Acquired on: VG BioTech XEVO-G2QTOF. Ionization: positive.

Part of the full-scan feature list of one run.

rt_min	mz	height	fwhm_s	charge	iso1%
3.89	633.227	8.8e1	3	-	-
4.22	177.054	1.5e3	3	-	-
4.53	107.085	1.4e2	5	-	-
4.60	650.224	2.7e2	4	-	-
4.64	631.220	7.2e1	3	-	-
4.65	651.229	9.0e1	5	-	-
4.66	648.214	1.0e3	4	1	50
4.66	509.165	2.4e2	5	-	-
4.66	632.236	1.8e2	2	-	-
4.66	491.181	1.2e2	4	-	-
4.67	509.185	7.9e2	4	-	-
4.67	630.202	6.5e2	2	1	38
4.73	632.216	4.2e2	4	-	-
4.79	649.216	3.1e3	4	1	52
4.79	648.213	2.2e3	3	-	-
4.79	482.182	2.0e2	3	-	-
4.80	122.026	5.6e2	3	-	-
4.81	630.224	8.8e1	8	-	-
4.82	510.187	5.9e2	4	1	15
4.83	491.170	2.6e2	3	-	-
4.85	630.200	2.2e2	5	-	-
4.87	509.177	9.2e2	4	-	-
4.91	649.213	1.2e3	4	-	-
5.05	527.191	4.2e2	3	-	-
5.06	509.182	4.4e2	3	1	48
5.09	632.218	2.5e3	7	-	-
5.12	634.218	1.2e3	4	-	-
5.12	475.192	3.2e1	6	-	-
5.22	297.112	4.1e1	7	-	-
5.31	493.176	3.3e2	7	1	31
5.31	475.186	7.2e1	7	-	-
5.33	493.193	1.4e2	5	-	-
5.46	626.166	1.7e2	3	-	-
5.48	607.162	9.5e1	2	-	-
5.48	626.150	7.4e1	7	-	-
5.54	431.172	5.2e1	7	-	-
5.55	625.169	1.7e2	7	-	-
5.55	607.142	6.8e1	6	-	-
5.56	491.165	7.9e1	9	-	-
5.56	527.205	6.5e1	6	-	-
5.59	488.155	1.7e2	3	-	-
5.59	509.169	2.7e1	4	-	-
5.59	488.172	2.5e2	2	-	-
5.59	201.056	1.0e2	3	-	-
5.71	638.322	1.2e2	3	-	-
5.83	483.203	2.0e3	10	1	36
6.25	675.230	1.1e3	1	-	-
6.25	677.230	1.4e2	1	-	-
6.25	674.223	6.2e2	2	-	-
6.45	625.253	2.9e2	4	-	-
6.46	351.085	1.5e2	4	-	-
6.47	626.263	1.4e2	4	1	42
6.47	293.086	5.6e1	3	-	-
6.62	509.179	1.1e3	2	-	-
6.63	527.189	2.1e3	2	-	-
7.71	476.186	2.6e1	5	-	-
7.72	493.195	3.9e2	5	-	-
7.73	511.195	2.2e3	3	1	33
7.73	513.212	1.8e2	3	-	-
7.74	1022.381	4.2e2	3	-	-
9.14	184.071	2.4e2	4	-	-
11.20	224.164	5.0e2	4	-	-
11.22	226.177	7.8e1	2	-	-
11.22	225.162	1.2e2	4	-	-
11.47	124.111	1.7e2	9	-	-
11.65	103.955	4.2e1	10	-	-
11.70	142.121	2.2e2	7	-	-
11.75	142.124	3.0e2	6	-	-
11.91	124.109	1.4e2	2	-	-
12.06	142.123	2.5e2	10	-	-
12.26	142.125	1.4e2	3	-	-
12.31	142.121	3.0e2	7	-	-
12.36	101.071	4.1e1	5	-	-
12.41	142.126	1.1e2	8	-	-
12.44	142.117	1.8e2	3	-	-
12.53	84.082	3.9e1	8	-	-
13.33	141.956	7.3e1	5	-	-
13.48	141.961	1.2e2	6	-	-
13.55	97.968	1.4e2	7	-	-
13.63	141.959	8.4e1	7	-	-
13.64	96.959	4.0e1	5	-	-
13.70	141.959	9.6e1	4	-	-
13.80	141.962	4.6e1	2	-	-
13.81	97.971	9.7e1	2	-	-
13.81	97.966	1.5e2	2	-	-
13.92	97.967	1.9e2	7	-	-
14.07	97.968	1.6e2	2	-	-
14.09	97.973	5.8e1	2	-	-
14.32	97.968	8.3e1	3	-	-
14.36	141.957	7.2e1	7	-	-
14.38	141.961	2.1e1	2	-	-
14.43	97.967	9.8e1	4	-	-
14.59	141.957	7.1e1	5	-	-
14.71	97.968	1.4e2	3	-	-
14.74	141.954	5.4e1	6	-	-
